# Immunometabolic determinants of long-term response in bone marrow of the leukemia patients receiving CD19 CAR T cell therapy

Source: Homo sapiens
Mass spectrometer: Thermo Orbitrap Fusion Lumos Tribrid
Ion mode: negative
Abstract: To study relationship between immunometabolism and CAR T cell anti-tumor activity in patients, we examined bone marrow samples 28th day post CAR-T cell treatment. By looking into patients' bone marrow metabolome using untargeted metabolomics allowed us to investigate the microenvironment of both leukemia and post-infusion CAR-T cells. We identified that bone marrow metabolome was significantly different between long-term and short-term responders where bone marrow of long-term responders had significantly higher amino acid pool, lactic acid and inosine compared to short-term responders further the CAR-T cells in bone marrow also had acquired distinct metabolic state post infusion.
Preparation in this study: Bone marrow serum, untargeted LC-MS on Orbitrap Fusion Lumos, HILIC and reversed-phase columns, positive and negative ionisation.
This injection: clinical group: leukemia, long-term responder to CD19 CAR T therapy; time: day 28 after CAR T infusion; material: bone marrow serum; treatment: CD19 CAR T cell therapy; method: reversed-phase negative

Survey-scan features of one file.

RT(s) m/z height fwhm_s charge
2 562.727 1.0e6 3 1
2 144.943 9.7e5 7 -
2 708.658 7.7e5 3 1
2 189.932 7.7e5 9 1
2 558.716 6.4e5 3 -
2 414.802 4.3e5 5 -
2 780.588 3.9e5 3 1
2 147.939 3.4e5 5 -
2 415.801 3.1e5 5 -
2 623.709 3.0e5 3 -
2 310.860 2.8e5 2 -
2 488.766 2.7e5 3 -
2 477.778 2.6e5 3 -
2 706.662 2.3e5 3 -
2 621.711 2.3e5 3 -
2 817.578 2.1e5 3 -
2 654.679 2.0e5 3 -
2 612.748 1.9e5 2 -
2 192.933 1.9e5 4 -
2 588.691 1.9e5 3 -
2 312.841 1.9e5 4 -
2 387.842 1.8e5 4 -
2 336.878 1.8e5 3 -
2 475.780 1.8e5 3 -
2 384.846 1.7e5 4 -
2 770.638 1.7e5 3 -
2 203.937 1.6e5 12 -
2 485.769 1.6e5 3 -
3 404.846 7.2e5 6 -
3 105.936 4.9e5 9 -
3 472.834 3.1e5 7 -
3 343.870 3.1e5 13 -
3 408.823 3.0e5 7 -
3 560.732 2.5e5 3 -
3 618.765 2.4e5 4 -
3 561.731 2.4e5 4 -
3 597.722 2.1e5 7 -
3 270.866 2.0e5 9 -
3 707.661 1.8e5 4 -
4 320.887 5.2e5 9 -
4 258.916 4.9e5 12 -
4 466.817 4.7e5 5 -
4 342.871 3.4e5 10 -
4 472.761 3.4e5 5 1
4 298.835 1.9e5 7 -
4 544.690 1.9e5 5 -
4 194.924 1.7e5 46 -
4 207.919 1.7e5 9 -
4 324.835 1.6e5 7 -
4 348.844 2.4e5 14 1
4 464.798 2.0e5 9 -
4 196.894 1.8e5 9 -
5 102.934 2.2e5 29 -
5 304.909 1.9e5 8 -
5 362.784 1.7e5 6 -
5 490.797 1.7e5 7 -
5 180.900 1.1e6 12 -
5 599.717 8.5e5 7 1
5 182.897 3.7e5 12 -
5 146.923 3.4e5 43 -
5 318.868 3.4e5 11 -
5 192.929 3.3e5 48 -
5 451.791 2.9e5 9 -
5 582.715 1.7e5 7 1
6 521.774 5.9e5 10 1
6 138.907 2.4e5 12 -
6 667.705 2.3e5 9 1
6 607.725 2.2e5 10 1
6 656.715 2.0e5 8 1
6 654.645 1.5e5 6 -
7 494.790 2.5e5 10 1
7 443.758 1.8e5 9 -
8 136.910 7.6e5 12 -
8 420.790 2.8e5 11 -
8 305.861 4.6e5 16 -
8 290.854 4.2e5 17 1
8 466.795 3.7e5 11 -
8 455.787 3.3e5 14 -
8 385.833 2.5e5 16 -
8 412.855 2.1e5 18 -
8 370.791 2.0e5 21 -
8 246.864 1.7e5 16 -
9 346.866 2.1e5 46 -
9 263.866 2.1e5 18 -
10 132.868 1.0e6 11 -
10 134.865 9.3e5 9 -
10 375.843 4.6e5 18 -
10 170.871 2.5e5 12 -
10 126.881 2.1e5 10 -
10 294.831 1.8e5 17 -
10 172.868 1.7e5 10 -
10 498.784 8.7e5 17 1
10 461.795 4.9e5 18 1
10 469.781 3.5e5 25 -
10 136.863 3.0e5 10 -
10 297.827 2.8e5 17 -
10 496.789 2.0e5 15 -
10 274.859 1.6e5 34 -
12 407.782 3.0e5 20 -
13 116.947 1.8e5 51 -
13 178.978 4.8e5 41 -
13 154.974 1.9e5 45 -
13 348.861 1.8e5 32 -
13 306.859 1.7e5 25 -
14 206.973 6.8e5 41 -
14 180.974 5.6e5 44 -
14 163.941 2.3e5 46 -
14 190.889 2.2e5 50 -
14 159.894 2.0e5 52 -
15 118.927 3.1e5 10 -
17 162.894 3.2e5 52 -
18 239.903 1.2e6 45 -
18 233.931 5.7e5 46 -
18 227.894 4.4e5 41 -
18 118.927 3.4e5 2 -
18 160.893 2.3e5 52 -
18 197.903 2.8e5 42 -
18 156.895 1.9e5 52 -
18 205.936 1.6e5 46 -
19 309.857 3.6e5 42 -
19 350.858 2.7e5 39 -
19 500.784 2.4e5 39 -
20 161.046 1.6e5 53 -
23 311.834 1.8e5 39 -
23 121.030 1.6e5 53 -
24 261.851 1.0e6 39 -
24 101.941 6.5e5 43 -
24 114.934 5.2e5 47 -
24 313.869 1.9e5 42 -
24 353.856 1.7e5 39 -
26 173.926 6.6e5 37 -
26 135.902 4.4e5 42 -
26 420.842 4.4e5 39 -
26 118.927 3.4e5 35 -
26 414.086 1.6e5 4 -
27 129.936 8.7e5 37 -
27 202.913 2.6e5 44 -
27 432.792 1.6e5 36 -
27 257.914 1.6e5 45 -
28 209.927 4.2e5 45 -
28 378.779 2.9e5 36 -
29 285.909 4.0e5 45 -
29 389.864 1.8e5 40 -
29 116.933 1.7e5 6 -
31 224.861 5.5e5 41 -
31 142.947 3.7e5 30 -
31 154.947 2.6e5 51 -
31 144.924 8.8e5 47 -
31 215.868 7.8e5 38 -
31 205.840 6.0e5 18 -
31 207.837 5.1e5 20 -
31 134.895 4.8e5 31 -
31 217.866 4.7e5 38 -
31 119.908 3.2e5 32 -
31 356.831 3.2e5 37 -
31 125.873 3.1e5 36 -
31 216.854 3.0e5 39 -
31 188.908 2.7e5 43 -
31 278.874 2.3e5 41 -
31 157.863 2.2e5 36 -
31 163.897 2.1e5 32 -
31 127.870 2.0e5 36 -
31 329.839 2.0e5 36 1
31 342.825 1.9e5 40 -
31 209.834 1.9e5 3 -
31 197.808 1.8e5 3 -
33 506.792 1.6e5 36 1
34 315.864 1.1e6 43 1
37 383.852 3.1e5 38 1
38 248.919 4.4e5 43 -
39 287.869 1.7e5 40 1
39 352.874 1.6e5 40 -
40 197.940 6.7e5 51 -
40 142.947 3.7e5 21 -
42 172.937 1.2e6 51 -
42 200.933 5.4e5 51 -
44 199.936 4.4e5 51 -
45 152.117 2.0e5 48 -
46 196.941 7.4e5 51 -
46 114.952 6.5e5 52 -
46 171.941 1.9e5 49 -
48 129.056 1.8e5 50 -
49 121.044 3.0e5 53 -
49 136.892 1.6e5 31 -
49 328.894 3.4e5 6 1
49 229.874 2.6e5 43 -
50 466.834 3.4e5 5 1
50 246.960 3.1e5 5 1
50 246.887 2.0e5 6 -
50 316.894 1.6e5 5 1
50 219.846 1.5e5 23 -
51 288.937 1.0e6 5 1
51 312.917 1.0e6 5 1
51 230.909 5.0e5 5 1
51 389.887 4.3e5 5 1
51 429.845 3.4e5 5 1
51 304.909 2.9e5 6 1
51 402.917 2.6e5 4 1
51 405.864 1.9e5 5 -
51 353.884 1.6e5 5 -
